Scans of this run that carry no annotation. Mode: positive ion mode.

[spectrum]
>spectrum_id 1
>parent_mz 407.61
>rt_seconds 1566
  Ion m/z     Abund
   164.76       205
   180.85        63
   182.70       159
   238.27        57
   278.77       470
   296.89        39
   300.01       101
   308.19        60
   313.01        93
   372.19       135
   372.87        46
   388.37        84
   388.99      1000
   405.95       337

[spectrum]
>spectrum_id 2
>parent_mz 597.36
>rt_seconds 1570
  Ion m/z     Abund
   185.74       103
   193.45       122
   200.08       180
   242.35       226
   249.23       190
   305.02        96
   305.87       120
   310.73       105
   328.84       118
   342.96        80
   354.74       543
   361.35       405
   368.65       104
   372.01        70
   386.33        96
   390.89        79
   417.69      1000
   440.39       107
   448.63       206
   466.93       503
   468.75        63
   479.81       228
   480.92       187
   483.85       162
   485.02       381
   485.66        63
   498.00       327
   509.95       178
   541.17       172
   550.97       105
   564.55       129
   565.24       111
   578.98       653
   582.40       121
   591.39       108
   592.50       144

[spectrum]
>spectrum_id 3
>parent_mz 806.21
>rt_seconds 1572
  Ion m/z     Abund
   413.28       895
   414.16       921
   415.07      1000
   416.26       240
   444.31       110
   459.98        69
   505.57       278
   506.31       257
   507.46        84
   602.78        26
   651.26        80
   656.92        42
   658.30        35
   669.82        71
   684.93        48
   759.27        52
   760.01        36

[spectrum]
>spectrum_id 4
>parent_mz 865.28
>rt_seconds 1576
  Ion m/z     Abund
   316.99        70
   334.61       298
   345.00        27
   348.68       151
   351.35        37
   352.50       269
   362.80        59
   365.54        93
   366.39       155
   368.57        48
   373.87        25
   380.25       140
   394.56       135
   474.98       913
   477.37        31
   483.68        73
   485.91        29
   487.34        27
   489.42        25
   490.64       108
   491.73       361
   492.51       190
   501.89        31
   503.28        45
   504.52       169
   506.05      1000
   506.69       310
   526.94        25
   576.99        25
   581.21        26
   650.03        39
   707.15        25
   734.39        55
   738.43        23
   740.64        29
   827.18        24

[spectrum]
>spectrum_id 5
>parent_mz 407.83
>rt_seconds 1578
  Ion m/z     Abund
   128.31        80
   148.96       178
   164.50       101
   166.85       917
   212.65        31
   242.98        83
   260.53        60
   278.58       790
   296.24      1000
   303.02        58
   327.22        87
   355.43       119
   356.83       511
   370.94       233
   371.90        78
   388.84       139
   389.96       246
   390.90       885
   392.89       329

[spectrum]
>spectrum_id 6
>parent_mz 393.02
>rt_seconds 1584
  Ion m/z     Abund
   111.66        41
   112.47        38
   149.00      1000
   150.02       629
   162.88        53
   163.95        21
   164.78        21
   165.95        38
   166.73       445
   167.76       226
   168.77        32
   182.86        26
   260.70       120
   261.56       151
   278.70       289
   279.75       529
   280.74        73

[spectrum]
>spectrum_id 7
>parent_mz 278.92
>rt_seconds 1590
  Ion m/z     Abund
   112.35        26
   135.95        69
   149.02      1000
   165.35       114
   166.75       996
   180.91        52
   204.92        39
   236.84        55

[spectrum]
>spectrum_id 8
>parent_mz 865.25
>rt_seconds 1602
  Ion m/z     Abund
   304.92        97
   316.73        36
   332.89        24
   334.41       316
   339.21        43
   348.69       319
   350.12        55
   352.23       252
   352.94        47
   354.33        34
   362.94        47
   366.47       278
   375.05       132
   379.86        63
   380.71        33
   394.76        29
   473.19        28
   474.91       979
   476.10        82
   479.26        58
   487.37        53
   488.68        69
   489.83        67
   491.64       398
   492.55       133
   499.14        48
   502.62        26
   503.87       159
   505.61       202
   506.40      1000
   608.82        22
   653.53        43
   721.69        23
   737.98        24
   846.26        42
   865.64        50

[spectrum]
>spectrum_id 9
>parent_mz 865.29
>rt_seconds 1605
  Ion m/z     Abund
   316.65        25
   321.55        50
   332.64        45
   334.48       401
   339.90        44
   346.10        56
   348.74        36
   350.51        32
   351.53        55
   352.59       119
   362.82        89
   364.68        78
   366.35        91
   375.55        28
   379.69        37
   394.50        39
   474.99      1000
   480.52        61
   487.02        35
   489.33       115
   490.03       116
   490.81        52
   492.07       398
   501.66        52
   502.78        44
   504.10        35
   505.15       142
   506.22       746
   506.85       133
   661.09        33
   803.45        49
   833.95        89

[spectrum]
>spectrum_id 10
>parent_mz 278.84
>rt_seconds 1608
  Ion m/z     Abund
   148.78       199
   163.08        69
   166.62      1000
   204.62       154
   219.52        56

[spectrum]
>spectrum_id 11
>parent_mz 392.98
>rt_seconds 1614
  Ion m/z     Abund
   148.98      1000
   149.99       630
   151.00        75
   162.87        71
   163.99        48
   166.76       463
   167.80       256
   168.69        30
   180.77        68
   260.47       108
   261.56       142
   278.75       396
   279.73       908
   280.84        52

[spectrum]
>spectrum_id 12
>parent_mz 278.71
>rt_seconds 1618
  Ion m/z     Abund
   149.11       643
   163.14       320
   165.30        25
   166.75      1000
   191.00        23
   235.95        58
   250.75        41
   261.27       106
   276.08       134

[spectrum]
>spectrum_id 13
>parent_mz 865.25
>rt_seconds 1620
  Ion m/z     Abund
   282.17        56
   316.79        75
   334.45        71
   347.50        42
   349.01       134
   350.31        31
   351.63        45
   352.50       128
   356.97        23
   363.03        33
   365.18        28
   366.40       301
   373.03        59
   379.40        74
   380.14        72
   393.60        38
   474.11        72
   474.94       514
   476.05        31
   486.18        76
   489.11       136
   489.99        68
   491.38       168
   492.29       143
   503.24        90
   504.73       250
   506.32      1000
   508.80        22
   512.44       162
   517.14        63
   525.36        51
   669.05        89
   833.09        79

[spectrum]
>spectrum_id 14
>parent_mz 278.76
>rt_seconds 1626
  Ion m/z     Abund
   149.02       633
   163.23       127
   166.08        51
   166.69      1000
   174.76        77
   190.98        39
   250.88        53
   259.81       124

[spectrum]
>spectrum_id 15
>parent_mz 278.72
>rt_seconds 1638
  Ion m/z     Abund
   112.05        67
   148.93       782
   166.73      1000
   180.47       115
   204.68        29
   235.66        30

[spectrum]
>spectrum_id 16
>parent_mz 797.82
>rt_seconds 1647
  Ion m/z     Abund
   357.07       343
   366.07       511
   468.98        80
   494.23       153
   526.89       399
   544.56       311
   647.17       316
   686.05       237
   688.93        70
   738.35       168
   752.42      1000

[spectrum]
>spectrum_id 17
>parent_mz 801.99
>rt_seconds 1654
  Ion m/z     Abund
   425.87       205
   484.06       467
   545.29       456
   654.32       176
   701.90       181
   704.14       303
   755.35       145
   759.96       776
   760.73       281
   761.92       251
   783.34      1000

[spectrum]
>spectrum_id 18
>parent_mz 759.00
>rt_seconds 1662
  Ion m/z     Abund
   248.99        31
   268.99        32
   280.90       184
   282.10        49
   282.75        35
   295.67        28
   296.83        34
   297.66        31
   298.59      1000
   312.62       159
   313.73        26
   344.08        23
   344.69        43
   354.78        58
   357.71        53
   358.51       195
   372.52        69
   386.44        29
   414.82       190
   415.96        32
   428.87       272
   429.71        20
   502.72       462
   503.72        49

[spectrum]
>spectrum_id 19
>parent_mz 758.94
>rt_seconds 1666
  Ion m/z     Abund
   238.74        21
   264.90        45
   266.74       165
   281.03       243
   281.95        34
   282.67        44
   283.53        34
   284.63        24
   294.82        37
   296.72        91
   297.54        67
   298.50      1000
   299.53        96
   312.55       229
   313.26        20
   325.23        63
   342.49        31
   344.68        38
   354.78        79
   357.16        61
   358.43       421
   372.59       100
   414.88       173
   428.84       346
   444.84        27
   446.44        58
   502.80       343
   503.79        67
   518.37        30

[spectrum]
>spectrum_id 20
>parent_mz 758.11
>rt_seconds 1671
  Ion m/z     Abund
   249.01       177
   264.73        85
   266.61       402
   280.96       345
   298.40       753
   312.42       566
   335.29       196
   358.54      1000
   372.78       115
   428.92       723
   460.58        51
   502.26       572
   675.32       268

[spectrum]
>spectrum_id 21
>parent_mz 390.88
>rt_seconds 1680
  Ion m/z     Abund
   112.66        32
   149.00      1000
   162.96        40
   166.74       609
   180.63        38
   260.38       132
   278.74       636

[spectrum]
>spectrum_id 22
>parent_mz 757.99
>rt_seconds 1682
  Ion m/z     Abund
   221.12       219
   280.88       385
   284.52       142
   294.88        54
   296.50       847
   298.54      1000
   312.68       217
   344.76        68
   358.32       199
   385.86       185
   414.67       314
   428.79       250
   502.76       794
   562.84        45
   676.05        93

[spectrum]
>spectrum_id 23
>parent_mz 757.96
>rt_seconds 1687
  Ion m/z     Abund
   266.73       248
   280.12       134
   280.77       142
   296.62       156
   297.47       329
   298.50      1000
   312.59       418
   353.06       100
   358.61       369
   414.73       511
   474.80        46
   502.81       220
   532.23        57
   588.08        90
   630.71       160
   644.39       461
   645.45        58

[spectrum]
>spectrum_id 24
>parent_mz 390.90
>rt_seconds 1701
  Ion m/z     Abund
   112.63        29
   148.99      1000
   162.95        54
   166.06        29
   166.74       564
   180.57        20
   259.07        28
   260.47       144
   277.60        39
   278.72       646

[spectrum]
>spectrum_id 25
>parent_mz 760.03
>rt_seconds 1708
  Ion m/z     Abund
   266.76        99
   267.62        62
   280.88       184
   282.12       165
   283.03       164
   284.74        62
   285.64        29
   296.65        30
   298.50      1000
   299.62       360
   300.55       153
   312.52        85
   340.80        27
   342.14        66
   344.53        26
   345.57        64
   346.59        24
   354.54        30
   355.82        52
   358.37       205
   359.42       190
   360.52        78
   373.61        20
   404.70        55
   414.94        41
   415.84        69
   416.99        42
   428.89       204
   429.83       168
   430.73       122
   475.82        22
   502.81       182
   503.70       234
   504.78       214
   603.75        21
   685.38        34

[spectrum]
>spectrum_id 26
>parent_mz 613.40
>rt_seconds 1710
  Ion m/z     Abund
   219.03        37
   257.73        70
   299.42       356
   305.51        53
   350.34        56
   385.35        88
   386.34       336
   401.65        79
   417.81       437
   462.88      1000
   476.98       172
   480.12        45
   498.71       168
   512.30       169
   523.28        40
   530.21       129
   575.26       113
   582.90        75
   609.75        47

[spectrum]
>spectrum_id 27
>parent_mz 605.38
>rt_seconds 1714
  Ion m/z     Abund
   305.96       409
   308.35        97
   334.51       147
   350.67       212
   370.88        50
   380.74        36
   416.77        91
   425.69       516
   464.77       199
   481.94        52
   482.88       302
   493.35       359
   496.61       157
   497.96       246
   513.08        50
   514.08        97
   531.24        60
   549.09       896
   549.69       193
   595.12      1000

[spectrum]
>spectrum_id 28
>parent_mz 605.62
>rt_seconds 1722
  Ion m/z     Abund
   194.69       157
   204.77        27
   306.84       243
   350.11        27
   351.91       112
   358.79        92
   362.10        83
   362.80       150
   370.03        23
   370.85        34
   388.27        82
   410.08        76
   415.85        34
   417.87        94
   425.70       112
   464.66        40
   482.94       228
   483.79        44
   493.13       797
   549.34       666
   594.98      1000
   596.24       135

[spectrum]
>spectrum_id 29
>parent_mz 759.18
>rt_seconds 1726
  Ion m/z     Abund
   248.92        87
   266.79       184
   267.88        57
   281.03       271
   282.04        24
   282.73       108
   283.65        55
   284.66        58
   297.90        80
   298.56      1000
   299.49       217
   325.01        42
   340.79        42
   342.33        80
   343.37        27
   344.61       138
   345.69        25
   354.74        45
   357.70        77
   358.57       499
   359.67        20
   372.67        28
   414.84        78
   415.70        46
   428.78       370
   429.80        82
   445.34        28
   502.68       369
   503.72        62

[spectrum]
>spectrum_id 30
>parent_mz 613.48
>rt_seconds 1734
  Ion m/z     Abund
   193.44       304
   211.17       369
   238.50        72
   306.43        57
   322.70       109
   324.80        89
   342.85        58
   348.57        45
   357.97       151
   362.44       294
   368.13       126
   386.45        48
   462.43       345
   463.18       298
   475.93        85
   479.62       144
   480.74       141
   493.15        89
   498.76       301
   573.17       257
   573.99        72
   574.91      1000
   579.47        73
   589.64        58
   594.84       151
   604.40       427
   605.95       143
   609.94       130
   611.19        62

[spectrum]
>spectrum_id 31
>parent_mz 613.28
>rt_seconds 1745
  Ion m/z     Abund
   285.66       148
   305.87       217
   306.72        49
   324.43       139
   361.21      1000
   401.66       164
   417.88       149
   418.64       182
   447.72       183
   462.87       539
   467.46        57
   498.84       750
   500.65       633
   566.75       120
   573.20       196
   575.17       968
   594.91       111
   608.99       328
   611.11       148

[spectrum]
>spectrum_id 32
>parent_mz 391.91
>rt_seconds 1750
  Ion m/z     Abund
   112.57        29
   149.00      1000
   166.79       527
   260.44       149
   278.74       720
   279.79        24

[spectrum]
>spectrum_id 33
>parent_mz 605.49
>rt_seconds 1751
  Ion m/z     Abund
   222.75        37
   303.00        72
   334.59        95
   351.46        46
   352.80        32
   358.56        33
   362.50        70
   370.75        22
   381.08        24
   409.97        90
   417.34        63
   425.63       231
   426.39        44
   437.19        70
   461.43        52
   463.65        57
   482.07        54
   483.04       143
   492.99       404
   507.01        26
   548.53        44
   549.24       282
   594.97      1000
   596.03       134
   605.34        21

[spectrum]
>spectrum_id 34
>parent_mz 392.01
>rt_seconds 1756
  Ion m/z     Abund
   112.67        24
   148.98      1000
   150.04        32
   166.75       481
   167.80        30
   260.39       103
   277.87        22
   278.75       573
   279.68        23

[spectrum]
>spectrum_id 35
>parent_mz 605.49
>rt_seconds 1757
  Ion m/z     Abund
   274.86        42
   306.63        92
   354.66        42
   363.42        23
   378.86        81
   388.48        30
   409.92        79
   415.01        37
   416.02        25
   417.62        48
   418.41       172
   426.12       106
   436.87        40
   463.67        51
   464.62        68
   482.69        60
   493.02       902
   493.74       104
   497.47        40
   503.11       117
   549.21       395
   549.81        83
   576.88        52
   594.99      1000
   595.85        91

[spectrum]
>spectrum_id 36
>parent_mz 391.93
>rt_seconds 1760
  Ion m/z     Abund
   112.60        36
   148.98      1000
   166.71       509
   260.35       159
   278.68       688

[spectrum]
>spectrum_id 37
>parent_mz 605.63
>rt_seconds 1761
  Ion m/z     Abund
   305.91        75
   307.20        81
   313.61        80
   354.96        55
   357.91        31
   361.46        71
   362.31        56
   363.22       208
   369.60       161
   370.71        50
   410.05       133
   411.37        62
   417.39        64
   418.33       269
   425.33       157
   426.11        37
   437.22        65
   464.78        27
   465.88        35
   477.89        40
   482.96       107
   483.90        39
   492.97       434
   493.60       133
   499.47        83
   549.22       416
   595.05      1000
   596.06       114

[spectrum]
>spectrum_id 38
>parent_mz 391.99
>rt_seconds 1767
  Ion m/z     Abund
   112.62        27
   148.99      1000
   150.05        26
   166.72       562
   259.44        25
   260.43       137
   278.71       543

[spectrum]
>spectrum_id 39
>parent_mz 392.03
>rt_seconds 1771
  Ion m/z     Abund
   112.35        26
   148.99      1000
   150.32        22
   166.13        24
   166.76       536
   180.69        21
   260.41       168
   278.14        42
   278.78       632
   279.73        51

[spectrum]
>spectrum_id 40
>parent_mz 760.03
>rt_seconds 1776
  Ion m/z     Abund
   220.58        33
   238.78        82
   248.96        63
   264.85        30
   265.91        34
   266.75        31
   267.98       141
   280.95       140
   282.12        82
   283.76        40
   284.71        39
   286.78        27
   297.64        44
   298.46      1000
   299.53       463
   300.56        87
   312.63        71
   326.19       105
   327.24        80
   340.77        60
   344.60       122
   355.87        70
   357.92        36
   358.58       248
   359.60       143
   360.33        87
   372.45        28
   373.42        50
   415.90        26
   416.57        75
   428.84       182
   429.89       211
   430.80        93
   502.76        81
   503.79       513
   504.93       105

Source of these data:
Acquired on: LCQ Advantage
Run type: medium control
Treatment: untreated
Title: Biofilm inhibitor taurolithocholic acid alters colony morphology, specialized metabolism, and virulence of Pseudomonas aeruginosa
